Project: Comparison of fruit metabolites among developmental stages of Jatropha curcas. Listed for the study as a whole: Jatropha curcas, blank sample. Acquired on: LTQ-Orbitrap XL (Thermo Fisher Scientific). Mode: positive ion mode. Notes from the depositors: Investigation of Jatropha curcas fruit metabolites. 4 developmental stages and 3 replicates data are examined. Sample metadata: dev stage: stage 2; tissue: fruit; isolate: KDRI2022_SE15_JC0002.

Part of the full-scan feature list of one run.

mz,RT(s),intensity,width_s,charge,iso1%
269.161,638,1.8e5,16,1,12
429.118,638,7.1e4,15,-,-
157.013,641,9.9e4,17,-,-
113.035,643,6.6e5,9,-,-
175.024,645,1.1e5,17,-,-
131.052,645,1.1e5,271,-,-
127.039,647,3.7e5,17,-,-
812.419,647,1.4e5,108,-,-
181.011,649,7.4e4,106,-,-
198.097,653,2.4e5,84,-,-
141.959,653,1.3e5,139,-,-
127.039,655,3.9e5,8,-,-
205.118,655,1.8e5,16,-,-
162.529,657,6.5e4,25,-,-
513.104,659,6.8e4,21,-,-
177.034,661,5.7e5,21,-,-
176.013,661,7.3e4,104,-,-
489.146,663,1.6e5,26,-,-
267.268,663,1.1e5,317,-,-
284.266,663,1.1e5,323,-,-
219.134,665,1.9e5,16,-,-
132.102,666,5.8e5,8,-,-
223.058,666,1.3e5,108,-,-
182.985,666,9.7e4,163,-,-
157.013,668,8.9e4,12,-,-
175.024,668,7.8e4,14,-,-
264.071,670,8.0e4,18,-,-
227.034,670,6.7e4,97,-,-
201.008,670,6.6e4,96,-,-
1118.722,672,2.4e5,137,1,67
1123.677,672,1.9e5,88,-,-
819.415,672,1.5e5,37,-,-
834.407,672,1.1e5,54,-,-
250.153,674,8.1e4,18,2,37
223.020,676,1.1e5,22,-,-
127.039,680,3.5e5,8,-,-
188.092,680,1.1e5,16,-,-
206.102,680,8.6e4,10,-,-
551.351,682,1.6e5,119,-,-
1139.652,682,8.0e4,133,-,-
